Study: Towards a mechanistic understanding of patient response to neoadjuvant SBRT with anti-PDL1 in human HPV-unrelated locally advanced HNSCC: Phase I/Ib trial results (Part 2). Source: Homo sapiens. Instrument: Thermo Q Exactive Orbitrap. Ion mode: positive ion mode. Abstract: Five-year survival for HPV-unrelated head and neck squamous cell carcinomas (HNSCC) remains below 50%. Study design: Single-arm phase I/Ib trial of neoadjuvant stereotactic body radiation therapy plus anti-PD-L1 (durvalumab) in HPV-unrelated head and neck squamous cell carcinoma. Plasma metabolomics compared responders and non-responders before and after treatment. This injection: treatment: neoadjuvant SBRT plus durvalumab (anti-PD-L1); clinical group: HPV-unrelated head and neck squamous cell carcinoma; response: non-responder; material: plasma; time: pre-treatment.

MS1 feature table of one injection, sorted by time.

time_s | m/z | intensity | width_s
43 | 816.821 | 2.0e5 | 2
43 | 539.868 | 1.5e5 | 4
43 | 838.802 | 1.2e5 | 1
43 | 142.948 | 1.0e5 | 2
43 | 544.822 | 7.0e4 | 2
43 | 185.128 | 5.6e4 | 2
43 | 240.008 | 5.3e4 | 7
43 | 756.717 | 5.3e4 | 2
43 | 367.892 | 2.0e5 | 4
43 | 716.699 | 1.8e5 | 2
43 | 167.047 | 1.2e5 | 3
43 | 718.695 | 4.8e4 | 2
44 | 677.784 | 3.0e5 | 4
44 | 140.011 | 2.9e5 | 5
44 | 782.802 | 9.7e4 | 3
44 | 300.946 | 7.7e4 | 3
44 | 689.842 | 7.0e4 | 2
44 | 124.897 | 5.8e4 | 2
44 | 215.983 | 5.8e4 | 2
44 | 126.895 | 5.8e4 | 2
44 | 159.055 | 4.2e4 | 2
44 | 156.984 | 3.8e4 | 4
44 | 189.066 | 1.7e5 | 4
44 | 272.951 | 1.4e5 | 3
44 | 243.099 | 1.2e5 | 3
44 | 319.941 | 4.8e4 | 3
44 | 187.126 | 4.7e4 | 59
44 | 522.840 | 4.7e4 | 3
44 | 196.091 | 4.3e4 | 3
44 | 688.834 | 2.9e4 | 2
44 | 158.567 | 2.4e4 | 2
44 | 199.180 | 4.3e4 | 63
44 | 128.107 | 4.2e4 | 3
45 | 655.801 | 3.4e5 | 3
45 | 657.819 | 2.1e5 | 3
45 | 148.039 | 1.7e5 | 4
45 | 219.040 | 1.5e5 | 4
45 | 673.812 | 1.5e5 | 3
45 | 487.870 | 1.5e5 | 3
45 | 342.956 | 1.3e5 | 3
